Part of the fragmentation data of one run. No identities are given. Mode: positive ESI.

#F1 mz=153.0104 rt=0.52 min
peak_mz: [142.9948, 141.9882, 141.0153, 140.9803, 123.0084, 110.0188, 109.0129, 108.9911, 104.9960, 101.0150, 97.0070, 90.9802, 90.9463, 78.9949]
i: [106, 230, 174, 436, 425, 283, 296, 182, 185, 107, 1000, 218, 133, 606]

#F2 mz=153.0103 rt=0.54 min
peak_mz: [142.9974, 141.9873, 141.0175, 140.9804, 139.0015, 123.0078, 118.0152, 110.0180, 109.0104, 104.9947, 97.0077, 90.9479, 79.0221, 78.9961]
i: [70, 81, 155, 447, 122, 277, 169, 354, 88, 214, 1000, 90, 90, 227]

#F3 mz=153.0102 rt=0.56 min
peak_mz: [141.9876, 141.0185, 140.9782, 138.9990, 123.0094, 118.0151, 110.0189, 109.0110, 108.9910, 104.9952, 101.0147, 97.0072, 88.9922, 78.9957]
i: [195, 262, 302, 108, 373, 216, 258, 208, 120, 333, 282, 1000, 99, 343]

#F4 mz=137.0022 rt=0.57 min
peak_mz: [125.0107, 116.0073, 105.0086, 104.0140, 97.9768, 97.0060, 95.9984, 95.0093, 90.9509, 87.9944, 87.9251, 86.9927, 86.0040, 77.9867]
i: [48, 72, 67, 492, 56, 49, 734, 1000, 43, 63, 56, 480, 255, 103]

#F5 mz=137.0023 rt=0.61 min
peak_mz: [125.0083, 116.0060, 106.9985, 105.0137, 104.0143, 102.9958, 95.9981, 95.0082, 90.9475, 86.9921, 86.0035, 79.0180, 77.9870, 69.9860]
i: [70, 353, 66, 50, 323, 59, 705, 1000, 80, 881, 476, 76, 339, 54]

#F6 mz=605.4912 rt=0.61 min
peak_mz: [575.4889, 566.4856, 565.9669, 546.4908, 545.9908, 545.4909, 536.4880, 247.9309, 188.9705, 173.9429, 170.9572, 155.9333, 152.9476, 137.9240]
i: [186, 73, 72, 93, 193, 781, 79, 75, 167, 103, 1000, 169, 491, 122]

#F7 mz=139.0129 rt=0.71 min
peak_mz: [124.9934, 123.9716, 122.9697, 118.9866, 118.0149, 116.9939, 104.9568, 97.0068, 95.0111, 90.9803, 88.9929, 79.0208, 78.9955, 76.9591]
i: [69, 52, 89, 58, 104, 59, 73, 1000, 57, 61, 153, 119, 673, 113]

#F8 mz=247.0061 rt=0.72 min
peak_mz: [189.9125, 187.0024, 186.9297, 171.9038, 168.9915, 168.9187, 159.0076, 153.8922, 143.9826, 143.0124, 140.9952, 124.9999, 97.0046, 90.9036]
i: [78, 649, 296, 280, 330, 330, 1000, 147, 383, 451, 156, 171, 71, 139]

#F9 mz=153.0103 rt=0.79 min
peak_mz: [141.0160, 140.9807, 138.9996, 123.0100, 118.0169, 110.0172, 109.0120, 108.9923, 104.9963, 101.0138, 97.0071, 90.9804, 90.9485, 78.9962]
i: [405, 347, 217, 206, 231, 192, 153, 142, 122, 259, 1000, 200, 125, 542]

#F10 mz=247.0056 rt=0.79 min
peak_mz: [189.9151, 187.0020, 186.9277, 171.9028, 168.9918, 168.9189, 159.0077, 153.8921, 143.9837, 143.0118, 140.9993, 126.9269, 125.0016, 90.9077]
i: [93, 792, 477, 391, 406, 359, 1000, 220, 357, 514, 265, 60, 286, 75]

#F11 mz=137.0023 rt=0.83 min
peak_mz: [125.0081, 118.9464, 116.0044, 108.0092, 104.0148, 95.9987, 95.0087, 94.9765, 88.9687, 87.9958, 86.9928, 86.0037, 78.9885, 77.9860]
i: [87, 75, 167, 56, 626, 962, 604, 59, 49, 154, 1000, 176, 103, 330]

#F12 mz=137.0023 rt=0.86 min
peak_mz: [125.0131, 122.9705, 116.0061, 104.0154, 97.0068, 95.9986, 95.0095, 88.9867, 87.9336, 86.9930, 86.0022, 82.0361, 77.9872, 76.9995]
i: [69, 55, 188, 487, 143, 800, 848, 58, 66, 1000, 353, 61, 171, 79]

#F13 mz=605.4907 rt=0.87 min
peak_mz: [575.4892, 566.4843, 565.9664, 546.4899, 545.9906, 545.4913, 536.4885, 247.9330, 188.9688, 170.9578, 155.9347, 152.9471, 150.9507, 137.9237]
i: [198, 134, 161, 100, 215, 893, 121, 91, 166, 1000, 295, 690, 135, 214]

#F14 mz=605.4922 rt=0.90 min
peak_mz: [575.4929, 566.4918, 565.9700, 546.4972, 545.9908, 545.4879, 536.4811, 247.9331, 188.9668, 172.9571, 170.9580, 155.9345, 152.9464, 137.9213]
i: [200, 107, 153, 72, 187, 1000, 102, 153, 191, 88, 908, 263, 269, 150]

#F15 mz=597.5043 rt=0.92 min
peak_mz: [545.4896, 537.4984, 529.4923, 528.9983, 528.9608, 528.4958, 508.0035, 507.5040, 356.8193, 321.9550, 175.0022, 170.9571, 154.9880, 79.0198]
i: [86, 166, 113, 149, 61, 1000, 62, 74, 58, 109, 78, 134, 98, 62]

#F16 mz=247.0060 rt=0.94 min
peak_mz: [204.9409, 189.9176, 187.0027, 186.9284, 171.9049, 168.9922, 168.9196, 159.0073, 153.8938, 143.9838, 143.0123, 140.9967, 125.0001, 90.9027]
i: [96, 78, 523, 500, 335, 282, 154, 1000, 201, 314, 345, 243, 127, 151]

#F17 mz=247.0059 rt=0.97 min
peak_mz: [189.9187, 187.0019, 186.9276, 171.9052, 168.9919, 168.9175, 159.0071, 153.8963, 143.9838, 143.0117, 140.9970, 125.9758, 125.0014, 90.9043]
i: [102, 695, 747, 351, 388, 273, 1000, 110, 524, 468, 161, 137, 352, 216]

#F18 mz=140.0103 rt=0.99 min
peak_mz: [127.0045, 125.9578, 124.9671, 122.9717, 119.0154, 117.0205, 115.0069, 110.9825, 101.9889, 99.0036, 97.0082, 88.9938, 79.0182, 78.9974]
i: [225, 194, 177, 98, 422, 115, 115, 133, 130, 609, 1000, 114, 132, 266]

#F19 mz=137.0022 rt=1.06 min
peak_mz: [125.0105, 120.9651, 116.0375, 116.0056, 104.0160, 97.0066, 95.9989, 95.0088, 86.9924, 86.0032, 80.0114, 79.0188, 77.9863, 75.0547]
i: [112, 128, 136, 164, 173, 158, 994, 1000, 630, 368, 101, 89, 189, 89]

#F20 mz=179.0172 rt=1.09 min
peak_mz: [174.9838, 159.0076, 156.9775, 152.9667, 149.0034, 143.9828, 142.9755, 140.0105, 139.9603, 138.9546, 134.9583, 124.9703, 117.0088, 101.0036]
i: [173, 1000, 98, 102, 78, 102, 376, 534, 65, 114, 163, 157, 62, 941]

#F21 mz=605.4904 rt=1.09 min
peak_mz: [575.4893, 566.4766, 565.9726, 545.9905, 545.4861, 536.4777, 321.9295, 188.9659, 173.9433, 171.9582, 170.9583, 168.9624, 155.9352, 152.9476]
i: [124, 83, 69, 278, 568, 96, 62, 155, 102, 94, 1000, 60, 168, 356]

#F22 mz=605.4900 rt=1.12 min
peak_mz: [575.4883, 546.4897, 545.9859, 545.4857, 536.4850, 527.4800, 247.9340, 188.9645, 173.9446, 172.9584, 170.9576, 155.9322, 152.9469, 123.9906]
i: [124, 73, 286, 1000, 120, 79, 79, 85, 83, 99, 814, 185, 556, 93]

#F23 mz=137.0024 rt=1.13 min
peak_mz: [129.0076, 120.9651, 116.0043, 104.0155, 99.0053, 97.0014, 95.9986, 95.0093, 87.9981, 87.9261, 86.9919, 86.0030, 77.9869, 76.9983]
i: [111, 61, 148, 481, 90, 73, 626, 1000, 95, 62, 700, 278, 292, 87]

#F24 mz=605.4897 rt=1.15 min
peak_mz: [575.9893, 575.4980, 565.9507, 545.9847, 545.4882, 536.4838, 433.9381, 188.9694, 173.9450, 170.9578, 168.9603, 155.9345, 152.9470, 137.9230]
i: [66, 63, 57, 155, 749, 141, 83, 134, 73, 1000, 114, 245, 477, 98]

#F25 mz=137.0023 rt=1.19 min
peak_mz: [125.0095, 120.9823, 118.9427, 116.9929, 116.0032, 104.0149, 100.9402, 95.9977, 95.0091, 87.9271, 86.9918, 86.0016, 77.9876, 76.9955]
i: [243, 75, 73, 128, 215, 551, 100, 526, 1000, 74, 759, 499, 483, 199]

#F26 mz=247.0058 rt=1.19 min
peak_mz: [189.9139, 187.0027, 186.9273, 171.9051, 168.9906, 168.9156, 159.0076, 153.8958, 143.9837, 143.0117, 125.0022, 109.9783, 108.9125, 90.9026]
i: [199, 1000, 535, 396, 366, 389, 991, 311, 233, 591, 430, 127, 167, 130]

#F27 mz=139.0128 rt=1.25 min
peak_mz: [127.9730, 125.9598, 123.9797, 119.0116, 118.0098, 115.0229, 108.9648, 100.9852, 99.0013, 97.0072, 96.0432, 90.9798, 88.9889, 78.9956]
i: [46, 53, 83, 46, 87, 42, 64, 53, 63, 1000, 56, 58, 130, 333]

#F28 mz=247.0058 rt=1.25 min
peak_mz: [204.9422, 189.9142, 187.0018, 186.9288, 171.9050, 168.9912, 168.9206, 159.0076, 153.8931, 143.9842, 143.0121, 140.9969, 125.0008, 90.9007]
i: [85, 132, 816, 571, 426, 284, 386, 1000, 389, 420, 534, 154, 167, 88]

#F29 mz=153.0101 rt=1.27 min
peak_mz: [143.9677, 141.9870, 141.0168, 140.9810, 123.0088, 122.9695, 118.0158, 109.0125, 108.9904, 104.9968, 101.0133, 97.0077, 90.9800, 78.9968]
i: [93, 295, 241, 136, 156, 220, 207, 343, 211, 178, 190, 1000, 103, 680]

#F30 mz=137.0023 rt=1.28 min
peak_mz: [125.0104, 116.0034, 104.0122, 99.0081, 97.0019, 95.9994, 95.0097, 87.9993, 87.9281, 86.9932, 86.9799, 86.0023, 80.0093, 77.9872]
i: [84, 143, 527, 60, 111, 1000, 749, 58, 91, 863, 243, 187, 57, 138]

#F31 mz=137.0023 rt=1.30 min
peak_mz: [125.0099, 109.9877, 104.0134, 102.0015, 97.0033, 95.9984, 95.0091, 87.9971, 87.9249, 86.9918, 86.0028, 80.0118, 78.0126, 77.9867]
i: [348, 62, 236, 58, 74, 1000, 816, 348, 55, 436, 114, 51, 67, 376]

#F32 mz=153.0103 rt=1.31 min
peak_mz: [141.9893, 141.0162, 140.9803, 139.0009, 123.0082, 122.9687, 110.0175, 109.0128, 108.9933, 104.9958, 101.0144, 97.0074, 90.9788, 78.9973]
i: [52, 52, 306, 51, 180, 125, 139, 188, 57, 117, 125, 1000, 60, 76]

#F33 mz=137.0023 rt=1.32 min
peak_mz: [113.0208, 108.0096, 104.0163, 102.9519, 100.9765, 97.0032, 95.9977, 95.0089, 87.9954, 86.9928, 86.0045, 80.0133, 78.9779, 77.9890]
i: [67, 71, 581, 78, 74, 206, 924, 1000, 132, 609, 647, 98, 63, 66]

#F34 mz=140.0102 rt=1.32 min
peak_mz: [109.9770, 108.9638, 104.9986, 99.0012, 97.0271, 97.0073, 93.9732, 92.9712, 90.9813, 88.9934, 81.0155, 80.9914, 79.0204, 78.9925]
i: [130, 170, 161, 325, 191, 1000, 189, 182, 133, 487, 133, 214, 233, 345]

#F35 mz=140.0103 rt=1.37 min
peak_mz: [124.9617, 122.9693, 117.0125, 110.0091, 108.0101, 106.9664, 101.9953, 99.0027, 97.0082, 96.9923, 93.9782, 80.9932, 79.0173, 79.0008]
i: [571, 262, 251, 709, 246, 258, 302, 979, 1000, 224, 388, 627, 254, 633]

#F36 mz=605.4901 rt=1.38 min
peak_mz: [575.4935, 566.4866, 565.9716, 545.9857, 545.4901, 536.4801, 489.4782, 246.9177, 188.9690, 173.9458, 170.9585, 155.9334, 152.9467, 137.9227]
i: [196, 187, 108, 380, 794, 140, 117, 84, 239, 112, 1000, 288, 358, 84]

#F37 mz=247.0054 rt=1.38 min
peak_mz: [189.9162, 187.0012, 186.9281, 171.9039, 168.9907, 168.9180, 159.0072, 153.8926, 143.9837, 143.0107, 140.9983, 125.0023, 108.9139, 90.9040]
i: [182, 603, 379, 496, 428, 238, 1000, 157, 229, 322, 168, 141, 105, 175]

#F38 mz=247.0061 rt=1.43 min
peak_mz: [204.9372, 189.9161, 187.0010, 186.9291, 171.9059, 168.9913, 168.9194, 159.0072, 157.0101, 153.8947, 143.9840, 143.0118, 140.9949, 125.0020]
i: [86, 128, 541, 390, 225, 362, 153, 1000, 80, 201, 351, 360, 102, 182]

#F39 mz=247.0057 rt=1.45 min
peak_mz: [204.9356, 187.9298, 187.0010, 186.9274, 171.9040, 168.9910, 168.9183, 159.0068, 153.8953, 143.9847, 143.0121, 140.9977, 125.0009, 90.9024]
i: [87, 54, 621, 492, 409, 311, 194, 1000, 218, 292, 533, 148, 157, 57]

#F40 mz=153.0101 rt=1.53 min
peak_mz: [141.9888, 141.0137, 140.9809, 123.0068, 122.9712, 118.0158, 110.0198, 109.0112, 108.9908, 104.9966, 104.9585, 101.0117, 97.0083, 78.9947]
i: [322, 253, 444, 113, 112, 107, 309, 219, 95, 147, 146, 185, 1000, 291]

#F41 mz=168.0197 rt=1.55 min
peak_mz: [138.9891, 138.0189, 137.9367, 111.0045, 109.0061, 108.0172, 102.9981, 101.9984, 101.0044, 100.0014, 99.0113, 87.0211, 79.0031, 78.0127]
i: [183, 612, 94, 183, 405, 857, 167, 1000, 117, 977, 126, 125, 151, 124]

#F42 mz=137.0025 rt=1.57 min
peak_mz: [116.0068, 105.0035, 104.0133, 97.9986, 97.0465, 97.0083, 95.9984, 95.0090, 89.9940, 88.9319, 86.9910, 86.0037, 79.0216, 77.9874]
i: [113, 106, 270, 53, 51, 64, 1000, 486, 48, 52, 496, 85, 48, 59]

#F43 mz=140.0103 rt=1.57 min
peak_mz: [136.1114, 125.9726, 125.9567, 124.9634, 123.9774, 116.0999, 110.0091, 102.9871, 99.0031, 97.0055, 88.9920, 86.9925, 80.9802, 78.9952]
i: [218, 189, 129, 349, 83, 81, 266, 68, 661, 1000, 464, 150, 95, 772]

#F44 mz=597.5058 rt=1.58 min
peak_mz: [545.9507, 537.5039, 529.4834, 528.9957, 528.4968, 519.5026, 508.0021, 459.8744, 451.4872, 370.2122, 339.9471, 247.9343, 154.9860, 136.9751]
i: [204, 102, 163, 261, 1000, 249, 171, 87, 104, 130, 94, 97, 151, 147]

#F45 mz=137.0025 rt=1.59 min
peak_mz: [125.0130, 116.0068, 106.9991, 104.0140, 102.9528, 97.0050, 95.9971, 95.0847, 95.0631, 95.0097, 86.9929, 86.0025, 77.9866, 71.0075]
i: [97, 91, 87, 574, 66, 220, 627, 62, 56, 1000, 709, 161, 135, 58]

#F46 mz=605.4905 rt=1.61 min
peak_mz: [575.9962, 575.4898, 566.4833, 546.4899, 545.9906, 545.4930, 545.4072, 247.9346, 188.9680, 173.9456, 171.9589, 170.9582, 155.9326, 152.9467]
i: [99, 127, 173, 184, 179, 1000, 79, 164, 143, 132, 104, 967, 147, 495]

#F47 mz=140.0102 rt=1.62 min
peak_mz: [131.9991, 129.9685, 125.0052, 122.9867, 119.0004, 117.0176, 108.9874, 106.0110, 104.9577, 99.0030, 97.0082, 80.9928, 79.0210, 78.9969]
i: [79, 72, 74, 107, 69, 72, 63, 72, 135, 380, 1000, 100, 83, 182]

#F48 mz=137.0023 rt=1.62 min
peak_mz: [118.9486, 116.0044, 105.0134, 104.0141, 95.9979, 95.0077, 87.9948, 86.9925, 86.9645, 86.8941, 86.0020, 77.9865, 77.9566, 76.9956]
i: [58, 189, 69, 492, 617, 1000, 112, 677, 63, 65, 328, 350, 57, 212]

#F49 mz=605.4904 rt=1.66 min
peak_mz: [575.4855, 566.9717, 565.9644, 545.9832, 545.4898, 489.4768, 341.9431, 247.9346, 170.9582, 168.9613, 155.9352, 152.9467, 150.9509, 137.9198]
i: [168, 109, 233, 286, 1000, 147, 89, 96, 991, 163, 312, 758, 122, 123]

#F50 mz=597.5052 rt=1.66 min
peak_mz: [567.9620, 565.9651, 537.5065, 528.9965, 528.4915, 527.4175, 519.4880, 508.0024, 507.4937, 439.6665, 341.9346, 265.9422, 170.9601, 154.9821]
i: [100, 157, 234, 209, 1000, 85, 230, 74, 84, 74, 96, 75, 179, 156]

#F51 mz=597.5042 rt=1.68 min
peak_mz: [565.9586, 545.9639, 538.0061, 528.9919, 528.4938, 519.4901, 507.5020, 498.4930, 476.3765, 451.4882, 433.9191, 422.9776, 170.9566, 154.9875]
i: [193, 206, 108, 263, 1000, 262, 167, 122, 108, 260, 111, 107, 132, 115]

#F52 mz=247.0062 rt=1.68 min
peak_mz: [189.9168, 187.0020, 186.9276, 171.9753, 171.9043, 168.9946, 168.9162, 159.0070, 153.8940, 143.9833, 143.0117, 140.9958, 125.0004, 90.9040]
i: [160, 632, 495, 74, 404, 309, 186, 1000, 130, 209, 560, 161, 159, 100]

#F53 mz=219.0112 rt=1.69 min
peak_mz: [219.0103, 169.0469, 159.0459, 159.0078, 158.9533, 143.9835, 143.9280, 140.9995, 134.9627, 125.9704, 120.9902, 108.9945, 97.0082, 70.0481]
i: [235, 46, 57, 1000, 129, 809, 72, 135, 45, 108, 66, 45, 114, 46]

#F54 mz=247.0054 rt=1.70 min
peak_mz: [204.9376, 189.9163, 187.0015, 186.9299, 171.9024, 168.9911, 168.9169, 159.0074, 153.8935, 143.9840, 143.0116, 140.9938, 125.0006, 90.9036]
i: [86, 147, 443, 600, 424, 426, 316, 1000, 294, 416, 425, 241, 267, 136]

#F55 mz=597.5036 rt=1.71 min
peak_mz: [565.9677, 545.4958, 537.4983, 528.9970, 528.4997, 528.4340, 519.7031, 519.4950, 507.5007, 395.4868, 319.9358, 170.9588, 154.9861, 95.0122]
i: [144, 127, 132, 294, 1000, 94, 118, 275, 154, 117, 107, 161, 190, 95]

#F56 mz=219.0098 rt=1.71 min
peak_mz: [200.9993, 161.9984, 161.0042, 160.0094, 159.0088, 158.9839, 158.9559, 143.9828, 140.9993, 134.9539, 125.9706, 122.9850, 99.0036, 96.9727]
i: [103, 48, 64, 71, 1000, 84, 116, 424, 282, 61, 73, 75, 127, 46]

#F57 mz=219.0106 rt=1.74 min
peak_mz: [200.9976, 176.9768, 168.9408, 159.0069, 158.9595, 143.9826, 143.9316, 141.9930, 140.9922, 122.9840, 99.0003, 98.9839, 97.0059, 80.9932]
i: [69, 127, 64, 1000, 98, 500, 137, 51, 133, 96, 51, 66, 229, 82]

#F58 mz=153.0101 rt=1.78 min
peak_mz: [141.9933, 141.0179, 140.9798, 139.0027, 123.0073, 118.0159, 110.0186, 108.9898, 106.9746, 104.9943, 104.9574, 101.0146, 97.0068, 78.9964]
i: [99, 365, 521, 126, 387, 192, 260, 91, 200, 254, 76, 242, 1000, 446]

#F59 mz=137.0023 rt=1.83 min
peak_mz: [125.0126, 124.8397, 116.0061, 107.0050, 104.9753, 104.0136, 103.9818, 97.0060, 95.9985, 95.0092, 92.0575, 86.9931, 86.0035, 77.9861]
i: [84, 58, 175, 56, 54, 270, 48, 85, 930, 1000, 71, 615, 234, 132]

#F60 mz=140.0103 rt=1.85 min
peak_mz: [125.9745, 124.9642, 120.9868, 109.9802, 100.0097, 99.0037, 97.9969, 97.0085, 92.9944, 90.9797, 87.9964, 84.0827, 80.9912, 78.9956]
i: [137, 175, 101, 75, 58, 442, 110, 1000, 77, 72, 57, 87, 301, 292]

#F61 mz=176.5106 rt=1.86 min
peak_mz: [146.0079, 125.0108, 117.9999, 117.0017, 116.0062, 107.0005, 105.0137, 104.0143, 96.0006, 95.0090, 87.9949, 86.9923, 86.0031, 76.9968]
i: [125, 165, 30, 35, 336, 51, 31, 414, 144, 1000, 35, 109, 277, 62]

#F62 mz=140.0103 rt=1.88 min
peak_mz: [131.9963, 124.9977, 124.9644, 122.9673, 122.9499, 119.0163, 118.9931, 117.0129, 108.9938, 99.0034, 97.0051, 88.9893, 80.9903, 78.9971]
i: [173, 206, 310, 181, 174, 181, 291, 151, 343, 1000, 868, 268, 296, 473]

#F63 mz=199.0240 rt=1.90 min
peak_mz: [173.0409, 169.0219, 157.0132, 147.0282, 140.9786, 140.0298, 125.0052, 123.9749, 122.9719, 121.0700, 121.0301, 107.0491, 97.0070, 78.9963]
i: [348, 715, 262, 775, 231, 409, 113, 111, 163, 128, 1000, 104, 566, 273]

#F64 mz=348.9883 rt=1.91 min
peak_mz: [288.9821, 273.9586, 270.9719, 246.9911, 245.9920, 244.9931, 228.9857, 226.9844, 184.9887, 183.9813, 168.9610, 166.9798, 138.9495, 121.0278]
i: [1000, 112, 181, 72, 134, 706, 149, 335, 152, 149, 96, 275, 164, 144]

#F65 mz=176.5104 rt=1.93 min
peak_mz: [146.0080, 125.0108, 116.0056, 106.9996, 105.0127, 104.0143, 96.0029, 95.0090, 86.9933, 86.0029, 76.9978]
i: [103, 125, 244, 49, 33, 466, 128, 1000, 106, 338, 54]

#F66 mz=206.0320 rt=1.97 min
peak_mz: [202.9951, 176.0307, 157.0159, 153.0242, 141.9899, 132.0374, 123.9847, 108.9871, 107.0497, 105.0462, 97.0084, 95.0069, 78.9938, 77.0338]
i: [225, 254, 668, 167, 216, 145, 171, 168, 1000, 484, 261, 134, 197, 178]

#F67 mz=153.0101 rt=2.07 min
peak_mz: [141.0177, 140.9808, 127.0042, 123.0084, 122.9699, 118.0180, 110.0185, 109.0110, 104.9940, 101.0140, 97.0072, 79.0215, 78.9958, 72.9377]
i: [275, 198, 82, 184, 70, 354, 210, 83, 154, 174, 1000, 77, 413, 65]

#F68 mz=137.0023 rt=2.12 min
peak_mz: [125.0067, 116.0061, 104.0144, 102.9565, 97.0041, 95.9985, 95.9746, 95.0092, 90.9492, 87.9972, 86.9928, 86.0043, 77.9869, 76.9971]
i: [60, 69, 318, 45, 108, 486, 74, 1000, 64, 76, 665, 126, 163, 82]

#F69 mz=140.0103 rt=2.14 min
peak_mz: [127.9923, 125.9779, 125.0001, 124.9656, 122.9707, 110.0110, 99.0018, 97.0063, 95.9990, 90.9818, 88.9935, 86.9855, 80.9911, 78.9963]
i: [149, 334, 137, 350, 214, 241, 965, 1000, 203, 179, 135, 147, 177, 322]

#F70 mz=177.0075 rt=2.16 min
peak_mz: [147.0057, 146.0068, 126.0100, 125.0109, 118.0013, 117.0045, 116.0052, 105.0144, 104.0146, 96.0054, 95.0090, 86.9959, 86.0031, 77.9947]
i: [145, 91, 137, 81, 90, 208, 333, 134, 453, 259, 1000, 223, 300, 71]

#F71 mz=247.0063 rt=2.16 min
peak_mz: [189.9154, 187.0015, 186.9294, 171.9055, 168.9921, 168.9177, 159.0075, 153.8939, 143.9854, 143.0122, 140.9973, 125.0014, 108.9146, 90.9043]
i: [178, 639, 609, 406, 231, 235, 1000, 329, 305, 707, 322, 342, 105, 188]

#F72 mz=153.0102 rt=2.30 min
peak_mz: [141.9877, 141.0178, 140.9798, 132.0139, 123.0089, 118.0162, 110.0190, 109.0115, 108.9902, 104.9944, 101.0141, 97.0077, 90.9801, 78.9971]
i: [158, 199, 233, 179, 307, 141, 170, 199, 144, 76, 203, 1000, 125, 423]

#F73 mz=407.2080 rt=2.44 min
peak_mz: [389.1932, 371.1861, 362.2094, 361.2016, 347.1856, 275.0916, 245.0826, 218.0959, 217.0888, 204.0776, 175.0745, 161.0587, 159.0441, 147.0827]
i: [101, 63, 108, 1000, 91, 62, 97, 81, 262, 92, 134, 309, 73, 71]

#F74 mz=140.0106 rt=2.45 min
peak_mz: [124.9617, 109.0131, 106.9933, 106.9549, 104.9594, 101.9925, 100.9892, 99.9973, 99.0041, 97.9925, 97.0056, 88.9948, 80.9918, 78.9951]
i: [228, 86, 77, 89, 81, 213, 80, 94, 696, 111, 1000, 266, 267, 305]

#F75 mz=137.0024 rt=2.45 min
peak_mz: [125.0098, 116.9965, 116.0062, 104.0140, 102.9488, 97.0016, 95.9980, 95.0083, 87.9903, 86.9924, 86.0035, 77.9869, 76.9987, 74.0086]
i: [105, 141, 335, 841, 159, 100, 696, 1000, 70, 970, 442, 397, 91, 66]

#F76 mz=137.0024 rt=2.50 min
peak_mz: [125.0121, 116.0072, 106.9996, 104.0126, 96.9950, 95.9994, 95.0088, 87.9898, 87.9290, 86.9926, 86.8775, 86.0041, 77.9879, 74.9760]
i: [98, 163, 112, 417, 178, 866, 1000, 37, 58, 434, 42, 347, 213, 67]

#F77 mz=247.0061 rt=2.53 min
peak_mz: [190.0643, 187.0024, 186.9269, 171.9064, 168.9913, 168.9183, 159.0080, 153.8925, 143.9847, 143.0135, 141.0149, 140.9981, 125.0016, 108.9165]
i: [108, 678, 541, 432, 408, 255, 1000, 221, 344, 447, 125, 199, 253, 108]

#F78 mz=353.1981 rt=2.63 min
peak_mz: [313.1661, 295.1602, 287.1983, 269.1441, 267.1828, 267.1267, 249.1107, 159.0811, 145.0652, 131.0858, 121.1023, 119.0841, 107.0870, 105.0704]
i: [672, 609, 729, 536, 1000, 952, 712, 753, 724, 734, 959, 694, 628, 773]

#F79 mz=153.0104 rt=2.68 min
peak_mz: [150.9674, 141.9876, 141.0152, 132.0145, 125.9956, 123.0084, 110.0205, 109.0995, 109.0139, 104.9931, 104.9592, 101.0137, 97.0079, 78.9958]
i: [130, 136, 170, 138, 114, 304, 251, 163, 140, 104, 86, 106, 1000, 162]

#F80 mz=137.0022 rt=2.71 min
peak_mz: [135.0389, 118.0013, 116.0056, 104.0157, 100.9781, 99.0031, 97.0049, 95.9985, 95.0092, 90.9823, 86.9918, 86.0022, 77.9874, 76.9993]
i: [64, 74, 214, 374, 82, 66, 112, 1000, 953, 65, 839, 156, 299, 69]

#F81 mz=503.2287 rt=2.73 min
peak_mz: [503.2279, 411.1832, 402.1982, 401.1968, 373.2024, 342.1806, 341.1779, 313.1819, 295.1710, 277.1627, 211.1505, 203.1089, 167.0718, 137.0229]
i: [1000, 427, 193, 714, 370, 267, 706, 199, 306, 223, 168, 223, 171, 161]

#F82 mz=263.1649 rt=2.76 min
peak_mz: [263.1649, 245.1515, 204.1759, 203.1414, 185.1316, 175.1470, 171.1162, 159.1190, 157.1015, 145.0999, 133.1021, 120.0822, 119.0857, 105.0694]
i: [310, 513, 329, 307, 405, 1000, 331, 354, 421, 358, 466, 325, 981, 505]

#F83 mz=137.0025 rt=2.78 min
peak_mz: [125.0132, 120.9633, 116.0049, 109.0068, 105.0013, 104.0137, 102.9507, 97.0024, 95.9986, 95.0084, 86.9924, 86.0004, 78.9948, 77.9872]
i: [96, 42, 218, 78, 69, 342, 78, 129, 1000, 634, 887, 131, 55, 306]

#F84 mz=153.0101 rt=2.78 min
peak_mz: [144.9092, 143.9647, 141.9877, 141.0152, 140.9794, 138.9988, 123.0060, 122.9729, 118.0178, 110.0205, 108.9575, 101.0145, 97.0081, 78.9951]
i: [78, 95, 185, 434, 317, 93, 248, 123, 141, 199, 98, 317, 1000, 236]

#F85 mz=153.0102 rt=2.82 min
peak_mz: [141.0160, 140.9813, 123.0089, 120.9911, 116.0102, 110.0193, 108.9893, 104.9939, 101.0124, 97.0072, 90.9472, 79.0182, 78.9976, 74.9300]
i: [457, 187, 319, 238, 144, 367, 170, 508, 466, 786, 281, 202, 1000, 167]

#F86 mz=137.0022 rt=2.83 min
peak_mz: [125.0112, 116.0045, 104.0142, 97.0065, 95.9990, 95.0087, 87.8869, 86.9931, 86.0031, 78.9855, 77.9881]
i: [31, 82, 583, 64, 1000, 648, 34, 917, 192, 43, 188]

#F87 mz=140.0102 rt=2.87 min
peak_mz: [131.9971, 127.9532, 125.0021, 124.9637, 117.0155, 116.9960, 109.9818, 107.9580, 106.9549, 106.0106, 99.0002, 98.0060, 97.0076, 88.9935]
i: [182, 161, 202, 257, 104, 124, 153, 108, 244, 103, 857, 160, 1000, 135]

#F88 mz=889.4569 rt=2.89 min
peak_mz: [455.3537, 437.3445, 409.3462, 215.1830, 203.1801, 201.1666, 189.1653, 177.1627, 163.0390, 149.1318, 147.1149, 141.0188, 109.1013, 79.0208]
i: [691, 878, 487, 258, 689, 416, 726, 245, 262, 518, 206, 368, 245, 1000]

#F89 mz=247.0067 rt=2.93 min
peak_mz: [187.0026, 186.9282, 171.9058, 168.9923, 168.9183, 159.0078, 153.8949, 143.9838, 143.0124, 140.9942, 125.9701, 125.0020, 108.9145, 90.9015]
i: [636, 529, 292, 373, 217, 1000, 138, 330, 342, 111, 62, 215, 73, 85]

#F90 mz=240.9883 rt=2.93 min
peak_mz: [192.9763, 184.9931, 180.9867, 176.0026, 171.0004, 166.9721, 162.9761, 152.9931, 138.9929, 136.0697, 120.9808, 102.9694, 84.9599, 79.0121]
i: [237, 156, 901, 172, 252, 161, 1000, 215, 266, 197, 367, 360, 518, 181]

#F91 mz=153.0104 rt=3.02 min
peak_mz: [150.9653, 141.9897, 141.0146, 138.9989, 132.0123, 123.0109, 118.0205, 109.0116, 108.9922, 101.0180, 99.0140, 97.0074, 78.9948, 72.9364]
i: [153, 118, 296, 102, 259, 144, 203, 203, 190, 178, 109, 1000, 327, 101]

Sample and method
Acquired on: Maxis II HD Bruker q-TOF
Run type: standard
Project: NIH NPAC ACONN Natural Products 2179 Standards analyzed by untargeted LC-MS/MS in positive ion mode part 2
